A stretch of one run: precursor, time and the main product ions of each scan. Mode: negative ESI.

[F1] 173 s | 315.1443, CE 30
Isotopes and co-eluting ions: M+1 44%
m/z | 139.0420 | 210.9303 | 211.1369 | 271.1543 | 297.1333 | 315.1445
Int. | 3 | 3 | 3 | 8 | 8 | 100

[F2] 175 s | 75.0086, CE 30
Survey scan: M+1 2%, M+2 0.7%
m/z | 72.9931 | 75.0086
Int. | 2 | 100

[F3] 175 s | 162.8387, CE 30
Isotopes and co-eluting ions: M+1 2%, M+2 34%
m/z | 59.0136 | 91.0551 | 119.0504 | 162.8388
Int. | 1 | 2 | 1 | 100

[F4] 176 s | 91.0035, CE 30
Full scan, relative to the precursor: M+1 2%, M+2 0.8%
m/z | 44.9981
Int. | 100

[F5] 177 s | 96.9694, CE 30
m/z | 78.9589 | 96.9691
Int. | 75 | 100

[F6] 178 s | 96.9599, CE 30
m/z | 78.9589 | 96.9600
Int. | 9 | 100

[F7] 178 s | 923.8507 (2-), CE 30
m/z | 179.0559 | 305.0872 | 323.0981 | 503.1570 | 508.2039 | 525.2307 | 545.1752 | 569.2599 | 575.1833 | 595.2842 | 625.2935 | 626.2961 | 629.1909 | 669.3195 | 670.3231 | 850.2823 | 869.2753 | 870.2773 | 910.3030 | 1012.3273 | 1013.3339 | 1072.3567 | 1073.3536
Int. | 25 | 7 | 22 | 5 | 5 | 9 | 9 | 4 | 4 | 8 | 91 | 20 | 7 | 100 | 23 | 4 | 24 | 6 | 12 | 14 | 5 | 45 | 16

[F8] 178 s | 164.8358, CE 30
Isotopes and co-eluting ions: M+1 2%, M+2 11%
m/z | 65.9906 | 72.0090 | 119.0500 | 136.9312 | 144.1664 | 147.0445 | 164.8358
Int. | 1 | 1 | 2 | 2 | 2 | 9 | 100

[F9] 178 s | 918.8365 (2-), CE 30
m/z | 157.1031 | 179.0564 | 196.1544 | 215.3566 | 276.9262 | 323.0991 | 525.2363 | 545.1720 | 625.2935 | 626.2935 | 669.3203 | 670.3264 | 869.2796 | 910.3107 | 1012.3373 | 1072.3474 | 1758.6869 | 1802.7151 | 1803.7053 | 1804.6942
Int. | 6 | 16 | 5 | 5 | 6 | 16 | 9 | 7 | 59 | 11 | 100 | 22 | 18 | 6 | 12 | 34 | 9 | 66 | 58 | 8

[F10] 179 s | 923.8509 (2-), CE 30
m/z | 179.0562 | 227.3026 | 305.0902 | 323.0963 | 324.1013 | 545.1708 | 569.2579 | 595.2831 | 596.2906 | 625.2932 | 626.2968 | 627.2988 | 652.3000 | 669.3212 | 670.3223 | 671.3261 | 869.2761 | 870.2850 | 871.2761 | 910.2924 | 911.3035 | 912.3149 | 1012.3455 | 1013.3404 | 1072.3560 | 1073.3621 | 1074.3583 | 1075.3776
Int. | 41 | 7 | 11 | 31 | 13 | 9 | 7 | 10 | 10 | 97 | 76 | 29 | 13 | 100 | 94 | 27 | 22 | 15 | 12 | 9 | 13 | 10 | 11 | 11 | 30 | 41 | 35 | 9

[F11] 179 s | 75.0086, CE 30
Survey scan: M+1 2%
m/z | 72.9930 | 75.0086
Int. | 1 | 100

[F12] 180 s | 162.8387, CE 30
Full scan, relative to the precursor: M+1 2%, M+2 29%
m/z | 91.0551 | 119.0501 | 162.8388
Int. | 1 | 1 | 100

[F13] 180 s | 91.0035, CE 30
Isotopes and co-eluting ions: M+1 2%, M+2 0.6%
m/z | 44.9981
Int. | 100

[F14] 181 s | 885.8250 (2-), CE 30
m/z | 210.0778 | 218.0551 | 236.0676 | 253.0938 | 283.1038 | 290.0879 | 389.5442 | 421.6505 | 627.2249 | 628.2253 | 859.8038 | 868.3248 | 876.8244 | 918.3384 | 1061.3783 | 1062.3859 | 1241.4396 | 1242.4425 | 1428.5347 | 1508.5160
Int. | 23 | 8 | 11 | 51 | 13 | 55 | 8 | 8 | 95 | 15 | 17 | 17 | 12 | 14 | 30 | 12 | 100 | 49 | 14 | 11

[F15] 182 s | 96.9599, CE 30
m/z | 78.9589 | 96.9599
Int. | 9 | 100

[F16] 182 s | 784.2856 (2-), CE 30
m/z | 195.9980 | 210.0764 | 250.0863 | 253.0932 | 290.0881 | 339.7438 | 424.1457 | 424.5135 | 527.0941 | 671.2488 | 1038.3632 | 1190.6990
Int. | 21 | 23 | 22 | 39 | 86 | 20 | 100 | 21 | 24 | 33 | 59 | 25

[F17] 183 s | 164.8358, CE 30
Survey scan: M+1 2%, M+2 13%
m/z | 113.0417 | 121.0289 | 136.9323 | 147.0447 | 164.8358
Int. | 1 | 1 | 1 | 9 | 100

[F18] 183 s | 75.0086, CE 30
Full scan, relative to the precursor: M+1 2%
m/z | 72.9930 | 75.0086
Int. | 2 | 100

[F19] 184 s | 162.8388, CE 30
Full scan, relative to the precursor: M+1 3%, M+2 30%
m/z | 59.0137 | 73.0292 | 91.0549 | 162.8387
Int. | 1 | 1 | 1 | 100

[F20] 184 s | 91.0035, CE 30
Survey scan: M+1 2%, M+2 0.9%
m/z | 44.9981
Int. | 100

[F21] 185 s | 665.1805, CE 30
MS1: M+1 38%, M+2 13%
m/z | 203.0822 | 330.0175 | 461.0904 | 462.0930
Int. | 4 | 18 | 100 | 6

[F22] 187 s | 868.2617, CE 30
m/z | 258.0095 | 276.0199 | 287.0361 | 330.0170 | 331.0253 | 375.0666 | 401.0826 | 416.0908 | 461.0909 | 462.0983 | 463.1008
Int. | 8 | 17 | 10 | 12 | 16 | 45 | 4 | 7 | 44 | 100 | 6

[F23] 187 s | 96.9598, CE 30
m/z | 78.9590 | 85.9300 | 96.9600
Int. | 10 | 1 | 100

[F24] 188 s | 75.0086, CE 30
m/z | 72.9930 | 75.0086
Int. | 1 | 100

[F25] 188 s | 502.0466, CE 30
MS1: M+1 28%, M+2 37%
m/z | 171.9333 | 198.0326 | 198.9444 | 207.9613 | 213.0133 | 251.9516 | 253.9677 | 259.0170 | 275.0102 | 284.0132 | 292.9776 | 303.0062 | 319.0097 | 330.0175 | 348.0272 | 383.0249 | 439.0073 | 456.0402
Int. | 7 | 8 | 10 | 5 | 5 | 52 | 6 | 53 | 5 | 15 | 6 | 8 | 5 | 100 | 17 | 5 | 5 | 32

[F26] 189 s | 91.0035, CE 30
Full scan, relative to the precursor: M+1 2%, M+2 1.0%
m/z | 44.9981
Int. | 100

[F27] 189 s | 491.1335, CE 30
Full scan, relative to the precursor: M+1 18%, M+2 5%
m/z | 151.0396 | 230.9964
Int. | 9 | 100

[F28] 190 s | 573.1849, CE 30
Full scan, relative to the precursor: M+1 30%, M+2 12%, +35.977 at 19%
m/z | 313.0484 | 314.0518
Int. | 100 | 5

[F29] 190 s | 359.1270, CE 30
m/z | 74.0246 | 238.1078 | 254.0852 | 272.0956 | 313.0484 | 359.1278
Int. | 14 | 14 | 14 | 10 | 100 | 8

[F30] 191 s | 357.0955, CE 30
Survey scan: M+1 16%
m/z | 96.9599 | 128.0351 | 130.0873 | 241.1192 | 259.1285 | 268.0494 | 311.0526 | 321.0551
Int. | 100 | 13 | 4 | 6 | 11 | 13 | 22 | 5

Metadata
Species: Mus musculus
Acquired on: Thermo Orbitrap Exploris 120
This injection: dose: 0 mg/kg; time: 8 weeks; strain: C57BL/6J; treatment: saline control (gavage); extract: 80% methanol-water; material: ileal contents
Dataset: High fluoride exposure disrupts the intestinal microbiota and induces intestinal barrier damage
